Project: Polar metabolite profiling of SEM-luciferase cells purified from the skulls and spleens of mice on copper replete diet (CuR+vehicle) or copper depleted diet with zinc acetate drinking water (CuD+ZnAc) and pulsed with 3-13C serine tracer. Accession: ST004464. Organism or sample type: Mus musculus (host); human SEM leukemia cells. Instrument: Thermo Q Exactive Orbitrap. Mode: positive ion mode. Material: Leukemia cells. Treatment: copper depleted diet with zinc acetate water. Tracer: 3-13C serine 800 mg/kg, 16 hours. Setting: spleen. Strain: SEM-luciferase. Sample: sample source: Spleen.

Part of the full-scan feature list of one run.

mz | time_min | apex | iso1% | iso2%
160.096 | 7.18 | 1.4e5 | - | -
163.132 | 7.18 | 1.4e5 | - | -
449.312 | 7.18 | 1.3e5 | - | -
328.970 | 7.18 | 1.2e5 | - | -
332.025 | 7.20 | 5.9e5 | - | -
332.969 | 7.20 | 3.1e5 | - | -
326.975 | 7.20 | 2.2e5 | - | -
155.106 | 7.20 | 1.6e5 | - | -
336.964 | 7.20 | 1.5e5 | - | -
289.239 | 7.20 | 1.4e5 | - | -
658.475 | 7.20 | 1.1e5 | - | -
312.982 | 7.20 | 9.0e4 | - | -
85.076 | 7.22 | 2.9e5 | - | -
329.970 | 7.22 | 1.3e5 | - | -
188.127 | 7.22 | 1.3e5 | - | -
158.117 | 7.22 | 1.1e5 | - | -
172.115 | 7.22 | 1.1e5 | - | -
224.125 | 7.22 | 9.3e4 | - | -
259.043 | 7.24 | 3.7e5 | - | -
174.127 | 7.24 | 1.3e5 | - | -
112.095 | 7.24 | 1.1e5 | - | -
98.071 | 7.26 | 5.3e5 | - | -
260.178 | 7.26 | 1.6e5 | - | -
86.060 | 7.26 | 1.4e5 | - | -
200.175 | 7.26 | 1.2e5 | - | -
189.984 | 7.28 | 2.2e5 | - | -
309.029 | 7.28 | 1.9e5 | - | -
166.070 | 7.30 | 5.5e5 | - | -
247.087 | 7.30 | 4.7e5 | - | -
153.090 | 7.30 | 4.2e5 | - | -
303.057 | 7.30 | 3.8e5 | - | -
232.077 | 7.30 | 3.6e5 | - | -
202.179 | 7.30 | 2.9e5 | - | -
262.121 | 7.30 | 2.9e5 | - | -
87.091 | 7.30 | 2.5e5 | - | -
141.065 | 7.30 | 2.2e5 | - | -
216.084 | 7.30 | 2.1e5 | - | -
80.948 | 7.30 | 2.0e5 | - | -
172.060 | 7.30 | 1.9e5 | - | -
129.065 | 7.30 | 1.5e5 | - | -
237.103 | 7.32 | 6.9e5 | - | -
191.065 | 7.32 | 5.1e5 | - | -
289.045 | 7.32 | 4.8e5 | - | -
117.113 | 7.32 | 4.8e5 | - | -
277.093 | 7.32 | 3.8e5 | - | -
89.107 | 7.32 | 3.0e5 | - | -
195.060 | 7.32 | 2.7e5 | - | -
148.096 | 7.32 | 2.7e5 | - | -
343.028 | 7.32 | 2.3e5 | - | -
315.068 | 7.32 | 2.1e5 | - | -
248.071 | 7.32 | 2.0e5 | - | -
327.018 | 7.32 | 1.9e5 | - | -
221.000 | 7.32 | 1.9e5 | - | -
171.076 | 7.32 | 1.9e5 | - | -
269.203 | 7.32 | 1.8e5 | - | -
160.180 | 7.32 | 1.7e5 | - | -
343.279 | 7.32 | 1.6e5 | - | -
219.992 | 7.32 | 1.6e5 | - | -
149.063 | 7.32 | 1.6e5 | - | -
145.099 | 7.32 | 1.5e5 | - | -
256.221 | 7.32 | 1.5e5 | - | -
220.078 | 7.34 | 6.3e5 | - | -
115.038 | 7.34 | 6.1e5 | - | -
273.050 | 7.34 | 5.8e5 | - | -
387.070 | 7.34 | 5.1e5 | - | -
396.373 | 7.34 | 4.9e5 | 30 | -
719.986 | 7.34 | 4.6e5 | - | -
243.043 | 7.34 | 4.5e5 | - | -
715.992 | 7.34 | 4.2e5 | - | -
250.982 | 7.34 | 4.1e5 | - | -
405.078 | 7.34 | 3.7e5 | - | -
401.047 | 7.34 | 3.0e5 | - | -
164.055 | 7.34 | 2.6e5 | - | -
340.992 | 7.34 | 2.4e5 | - | -
345.027 | 7.34 | 2.3e5 | - | -
119.081 | 7.34 | 2.2e5 | - | -
162.075 | 7.34 | 2.1e5 | - | -
190.070 | 7.34 | 1.9e5 | - | -
327.066 | 7.34 | 1.9e5 | - | -
248.010 | 7.34 | 1.7e5 | - | -
142.122 | 7.34 | 1.7e5 | - | -
156.065 | 7.34 | 1.3e5 | - | -
286.052 | 7.34 | 1.3e5 | - | -
225.068 | 7.36 | 5.8e5 | - | -
342.989 | 7.36 | 5.2e5 | - | -
383.380 | 7.36 | 3.3e5 | - | -
209.152 | 7.36 | 2.6e5 | - | -
142.049 | 7.36 | 2.6e5 | - | -
242.059 | 7.36 | 2.1e5 | - | -
128.034 | 7.36 | 2.1e5 | - | -
208.079 | 7.36 | 1.9e5 | - | -
295.016 | 7.36 | 1.4e5 | - | -
242.170 | 7.36 | 1.4e5 | - | -
233.061 | 7.38 | 3.6e5 | - | -
201.086 | 7.38 | 2.2e5 | - | -
418.939 | 7.38 | 1.9e5 | - | -
160.023 | 7.38 | 1.9e5 | - | -
335.044 | 7.38 | 1.8e5 | - | -
271.219 | 7.38 | 1.4e5 | - | -
717.989 | 7.40 | 5.3e5 | - | -
239.135 | 7.40 | 4.3e5 | - | -
721.983 | 7.40 | 2.5e5 | - | -
245.188 | 7.40 | 2.0e5 | - | -
398.107 | 7.40 | 1.7e5 | - | -
116.143 | 7.40 | 1.7e5 | - | -
238.087 | 7.40 | 1.6e5 | - | -
143.033 | 7.42 | 4.7e5 | - | -
208.043 | 7.42 | 4.3e5 | - | -
357.065 | 7.42 | 3.9e5 | - | -
227.052 | 7.42 | 3.5e5 | - | -
144.029 | 7.42 | 3.4e5 | - | -
235.183 | 7.42 | 3.2e5 | - | -
85.076 | 7.42 | 2.7e5 | - | -
274.084 | 7.42 | 2.1e5 | - | -
155.044 | 7.42 | 2.1e5 | - | -
156.101 | 7.42 | 1.9e5 | - | -
188.127 | 7.42 | 1.7e5 | - | -
140.034 | 7.42 | 1.6e5 | - | -
222.109 | 7.42 | 1.4e5 | - | -
224.125 | 7.42 | 1.3e5 | - | -
190.034 | 7.43 | 5.7e5 | - | -
268.095 | 7.43 | 5.2e5 | - | -
111.007 | 7.43 | 4.6e5 | - | -
286.103 | 7.43 | 3.4e5 | - | -
152.070 | 7.43 | 2.7e5 | - | -
221.062 | 7.43 | 2.6e5 | - | -
154.049 | 7.43 | 2.4e5 | - | -
235.114 | 7.43 | 2.1e5 | - | -
284.285 | 7.43 | 2.1e5 | - | -
161.063 | 7.43 | 1.8e5 | - | -
208.168 | 7.43 | 1.7e5 | - | -
346.983 | 7.43 | 1.7e5 | - | -
251.070 | 7.43 | 1.4e5 | - | -
160.180 | 7.43 | 1.2e5 | - | -
289.993 | 7.45 | 2.2e5 | - | -
179.063 | 7.45 | 2.1e5 | - | -
652.999 | 7.45 | 1.8e5 | - | -
168.157 | 7.45 | 1.8e5 | - | -
279.034 | 7.47 | 5.8e5 | - | -
329.027 | 7.47 | 2.5e5 | - | -
167.033 | 7.47 | 2.2e5 | - | -
88.039 | 7.47 | 1.9e5 | - | -
434.071 | 7.47 | 1.7e5 | - | -
318.083 | 7.47 | 1.6e5 | - | -
266.079 | 7.47 | 1.6e5 | - | -
288.005 | 7.49 | 6.0e5 | - | -
293.028 | 7.49 | 2.8e5 | - | -
664.023 | 7.49 | 2.2e5 | - | -
325.964 | 7.49 | 2.1e5 | - | -
500.023 | 7.49 | 2.0e5 | - | -
106.086 | 7.49 | 1.3e5 | - | -
323.977 | 7.51 | 5.3e5 | - | -
206.064 | 7.51 | 3.2e5 | - | -
126.021 | 7.51 | 1.4e5 | - | -
359.940 | 7.53 | 6.1e5 | - | -
375.073 | 7.53 | 5.1e5 | - | -
323.967 | 7.53 | 5.0e5 | - | -
361.937 | 7.53 | 3.8e5 | - | -
325.974 | 7.53 | 1.9e5 | - | -
129.018 | 7.55 | 4.3e5 | - | -
331.033 | 7.55 | 2.3e5 | - | -
218.063 | 7.55 | 2.2e5 | - | -
118.049 | 7.55 | 1.6e5 | - | -
397.022 | 7.57 | 4.2e5 | - | -
341.028 | 7.57 | 2.7e5 | - | -
337.037 | 7.57 | 2.6e5 | - | -
236.072 | 7.57 | 1.6e5 | - | -
418.531 | 7.57 | 1.5e5 | - | -
603.030 | 7.59 | 5.6e5 | - | -
445.028 | 7.59 | 4.0e5 | - | -
447.025 | 7.59 | 3.5e5 | - | -
877.040 | 7.59 | 2.2e5 | - | -
449.022 | 7.59 | 2.2e5 | - | -
411.098 | 7.59 | 2.0e5 | - | -
819.042 | 7.59 | 1.4e5 | - | -
262.995 | 7.59 | 1.4e5 | - | -
105.090 | 7.59 | 1.3e5 | - | -
551.027 | 7.61 | 5.4e5 | - | -
658.032 | 7.61 | 5.1e5 | - | -
178.122 | 7.61 | 5.1e5 | - | -
872.047 | 7.61 | 4.3e5 | - | -
230.042 | 7.61 | 3.3e5 | - | -
714.532 | 7.61 | 1.8e5 | - | -
608.024 | 7.63 | 3.1e5 | - | -
871.048 | 7.63 | 3.1e5 | - | -
181.049 | 7.63 | 2.2e5 | - | -
392.031 | 7.63 | 2.2e5 | - | -
167.044 | 7.63 | 1.6e5 | - | -
550.028 | 7.64 | 6.5e5 | - | -
413.983 | 7.64 | 6.2e5 | - | -
231.094 | 7.64 | 5.9e5 | - | -
873.045 | 7.64 | 5.6e5 | 84 | 82
114.066 | 7.64 | 5.4e5 | - | -
185.055 | 7.64 | 5.2e5 | - | -
215.064 | 7.64 | 5.1e5 | - | -
662.025 | 7.64 | 5.0e5 | - | -
97.076 | 7.64 | 3.0e5 | - | -
713.996 | 7.64 | 2.2e5 | - | -
173.200 | 7.64 | 2.2e5 | - | -
440.035 | 7.64 | 2.1e5 | - | -
86.096 | 7.64 | 2.1e5 | - | -
419.529 | 7.64 | 1.9e5 | - | -
558.017 | 7.64 | 1.6e5 | - | -
178.070 | 7.64 | 1.5e5 | - | -
261.053 | 7.66 | 6.8e5 | - | -
79.229 | 7.66 | 6.8e5 | - | -
296.086 | 7.66 | 6.5e5 | - | -
660.029 | 7.66 | 6.1e5 | - | -
79.227 | 7.66 | 5.7e5 | - | -
79.007 | 7.66 | 5.3e5 | - | -
79.451 | 7.66 | 5.2e5 | - | -
723.019 | 7.66 | 4.6e5 | - | -
79.005 | 7.66 | 4.6e5 | - | -
79.449 | 7.66 | 4.5e5 | - | -
361.070 | 7.66 | 4.3e5 | - | -
505.017 | 7.66 | 4.1e5 | - | -
409.055 | 7.66 | 3.9e5 | - | -
310.100 | 7.66 | 3.8e5 | - | -
656.035 | 7.66 | 3.7e5 | - | -
141.018 | 7.66 | 3.7e5 | - | -
288.045 | 7.66 | 3.4e5 | - | -
170.117 | 7.66 | 3.1e5 | - | -
458.097 | 7.66 | 3.0e5 | - | -
197.044 | 7.66 | 3.0e5 | - | -
132.070 | 7.66 | 2.9e5 | - | -
215.053 | 7.66 | 2.8e5 | - | -
79.672 | 7.66 | 2.8e5 | - | -
78.785 | 7.66 | 2.8e5 | - | -
256.257 | 7.66 | 2.7e5 | - | -
79.671 | 7.66 | 2.5e5 | - | -
298.028 | 7.66 | 2.4e5 | - | -
78.784 | 7.66 | 2.4e5 | - | -
176.054 | 7.66 | 2.3e5 | - | -
219.054 | 7.66 | 2.2e5 | - | -
282.269 | 7.66 | 2.1e5 | - | -
114.115 | 7.66 | 2.0e5 | - | -
597.954 | 7.66 | 1.6e5 | - | -
79.894 | 7.66 | 1.4e5 | - | -
609.021 | 7.68 | 6.0e5 | - | -
339.031 | 7.68 | 4.2e5 | - | -
257.990 | 7.68 | 4.1e5 | - | -
452.018 | 7.68 | 3.8e5 | - | -
103.131 | 7.68 | 3.6e5 | - | -
194.065 | 7.68 | 3.6e5 | - | -
310.299 | 7.68 | 3.4e5 | - | -
199.059 | 7.68 | 3.0e5 | - | -
113.023 | 7.68 | 2.7e5 | - | -
611.020 | 7.68 | 2.1e5 | - | -
135.095 | 7.68 | 1.9e5 | - | -
144.138 | 7.68 | 1.8e5 | - | -
115.050 | 7.68 | 1.8e5 | - | -
71.072 | 7.68 | 1.6e5 | - | -
581.959 | 7.70 | 3.6e5 | - | -
86.096 | 7.70 | 3.2e5 | - | -
297.123 | 7.70 | 2.6e5 | - | -
279.061 | 7.70 | 2.4e5 | - | -
185.044 | 7.70 | 2.2e5 | - | -
80.948 | 7.70 | 2.2e5 | - | -
283.101 | 7.70 | 2.1e5 | - | -
86.060 | 7.70 | 2.1e5 | - | -
91.713 | 7.70 | 1.9e5 | - | -
167.081 | 7.70 | 1.4e5 | - | -
164.090 | 7.72 | 5.6e5 | - | -
133.073 | 7.72 | 5.3e5 | - | -
237.103 | 7.72 | 4.6e5 | - | -
415.062 | 7.72 | 4.6e5 | - | -
344.986 | 7.72 | 4.4e5 | - | -
98.984 | 7.72 | 4.1e5 | - | -
117.075 | 7.72 | 3.7e5 | - | -
124.072 | 7.72 | 3.3e5 | - | -
71.073 | 7.72 | 3.2e5 | - | -
370.115 | 7.72 | 2.6e5 | - | -
371.023 | 7.72 | 2.5e5 | - | -
167.092 | 7.72 | 2.5e5 | - | -
138.091 | 7.72 | 2.2e5 | - | -
387.070 | 7.72 | 1.7e5 | - | -
213.092 | 7.72 | 1.5e5 | - | -
242.170 | 7.72 | 1.5e5 | - | -
432.118 | 7.74 | 5.4e5 | - | -
396.373 | 7.74 | 5.3e5 | - | -
117.113 | 7.74 | 4.1e5 | - | -
281.086 | 7.74 | 3.4e5 | - | -
268.028 | 7.74 | 3.0e5 | - | -
89.107 | 7.74 | 2.7e5 | - | -
114.054 | 7.74 | 2.7e5 | - | -
316.149 | 7.74 | 2.7e5 | - | -
216.084 | 7.74 | 2.2e5 | - | -
294.100 | 7.74 | 2.1e5 | - | -
150.112 | 7.74 | 1.9e5 | - | -
87.091 | 7.74 | 1.8e5 | - | -
159.148 | 7.74 | 1.5e5 | - | -
158.117 | 7.74 | 1.5e5 | - | -
526.398 | 7.76 | 6.8e5 | - | -
158.164 | 7.76 | 6.7e5 | - | -
482.375 | 7.76 | 6.7e5 | - | -
377.147 | 7.76 | 6.7e5 | - | -
445.357 | 7.76 | 6.1e5 | - | -
518.223 | 7.76 | 5.6e5 | - | -
752.482 | 7.76 | 5.2e5 | - | -
350.289 | 7.76 | 4.7e5 | - | -
570.424 | 7.76 | 4.5e5 | - | -
227.180 | 7.76 | 4.2e5 | - | -
614.450 | 7.76 | 4.2e5 | - | -
435.194 | 7.76 | 3.9e5 | - | -
312.103 | 7.76 | 3.7e5 | - | -
211.167 | 7.76 | 3.5e5 | - | -
438.196 | 7.76 | 3.4e5 | - | -
468.360 | 7.76 | 3.3e5 | - | -
209.152 | 7.76 | 3.1e5 | - | -
343.279 | 7.76 | 3.0e5 | - | -
424.341 | 7.76 | 2.8e5 | - | -
368.297 | 7.76 | 2.7e5 | - | -
396.177 | 7.76 | 2.7e5 | - | -
187.069 | 7.76 | 2.4e5 | - | -
208.168 | 7.76 | 2.4e5 | - | -
267.188 | 7.76 | 2.3e5 | - | -
216.193 | 7.76 | 2.2e5 | - | -
380.317 | 7.76 | 2.0e5 | - | -
366.281 | 7.76 | 2.0e5 | - | -
175.147 | 7.76 | 1.9e5 | - | -
262.095 | 7.76 | 1.8e5 | - | -
237.191 | 7.76 | 1.4e5 | - | -
247.087 | 7.78 | 4.0e5 | - | -
117.138 | 7.78 | 3.9e5 | - | -
227.208 | 7.78 | 3.6e5 | - | -
145.169 | 7.78 | 3.4e5 | - | -
226.119 | 7.78 | 3.2e5 | - | -
205.189 | 7.78 | 2.9e5 | - | -
152.047 | 7.78 | 2.7e5 | - | -
429.264 | 7.78 | 2.2e5 | - | -
251.179 | 7.78 | 2.1e5 | - | -
102.091 | 7.78 | 1.8e5 | - | -
160.180 | 7.78 | 1.8e5 | - | -
328.095 | 7.78 | 1.5e5 | - | -
129.065 | 7.80 | 4.2e5 | - | -
186.196 | 7.80 | 3.7e5 | - | -
676.030 | 7.80 | 3.6e5 | - | -
153.090 | 7.80 | 3.2e5 | - | -
666.098 | 7.80 | 2.7e5 | - | -
461.332 | 7.80 | 2.1e5 | - | -
708.480 | 7.80 | 1.9e5 | - | -
222.109 | 7.80 | 1.9e5 | - | -
178.158 | 7.80 | 1.4e5 | - | -
388.234 | 7.80 | 1.4e5 | - | -
120.044 | 7.80 | 1.2e5 | - | -
210.074 | 7.80 | 1.1e5 | - | -
211.017 | 7.82 | 6.5e5 | - | -
582.955 | 7.82 | 4.4e5 | 45 | -
296.055 | 7.82 | 2.9e5 | - | -
443.279 | 7.82 | 1.9e5 | - | -
174.997 | 7.82 | 1.6e5 | - | -
135.101 | 7.82 | 1.5e5 | - | -
160.096 | 7.82 | 1.1e5 | - | -
367.075 | 7.84 | 5.2e5 | 29 | -
286.239 | 7.84 | 4.2e5 | - | -
270.095 | 7.84 | 2.8e5 | - | -
180.101 | 7.84 | 1.7e5 | - | -
283.165 | 7.84 | 1.6e5 | - | -
428.359 | 7.85 | 4.8e5 | - | -
302.232 | 7.85 | 2.9e5 | - | -
227.134 | 7.85 | 2.3e5 | - | -
345.040 | 7.85 | 2.2e5 | - | -
186.148 | 7.85 | 1.3e5 | - | -
309.029 | 7.87 | 1.7e5 | - | -
156.138 | 7.87 | 1.3e5 | - | -
112.075 | 7.87 | 1.3e5 | - | -
126.054 | 7.87 | 1.0e5 | - | -
431.359 | 7.89 | 3.8e5 | - | -
176.139 | 7.89 | 2.9e5 | - | -
280.153 | 7.89 | 1.9e5 | - | -
245.188 | 7.89 | 1.7e5 | - | -
514.088 | 7.89 | 1.7e5 | - | -
449.311 | 7.89 | 1.5e5 | - | -
165.018 | 7.89 | 1.2e5 | - | -
174.127 | 7.89 | 1.2e5 | - | -
219.054 | 7.89 | 9.3e4 | - | -
156.149 | 7.91 | 2.1e5 | - | -
232.087 | 7.91 | 1.0e5 | - | -
255.002 | 7.91 | 9.4e4 | - | -
282.123 | 7.93 | 1.1e5 | - | -
186.105 | 7.95 | 2.7e5 | - | -
236.993 | 7.95 | 1.5e5 | - | -
109.101 | 7.95 | 1.1e5 | - | -
185.164 | 7.95 | 9.8e4 | - | -
323.081 | 7.97 | 3.9e5 | - | -
164.066 | 7.97 | 2.8e5 | - | -
123.040 | 7.97 | 2.7e5 | - | -
463.063 | 7.97 | 2.6e5 | - | -
844.408 | 7.97 | 2.1e5 | - | -
203.061 | 7.97 | 9.9e4 | - | -
418.995 | 7.99 | 1.7e5 | - | -
214.226 | 8.01 | 2.1e5 | - | -
142.122 | 8.01 | 1.4e5 | - | -
106.086 | 8.03 | 4.6e5 | - | -
370.033 | 8.03 | 4.5e5 | - | -
373.036 | 8.03 | 2.1e5 | - | -
433.070 | 8.05 | 6.4e5 | 26 | -
301.041 | 8.05 | 6.4e5 | - | -
169.985 | 8.05 | 6.0e5 | - | -
219.992 | 8.05 | 5.1e5 | - | -
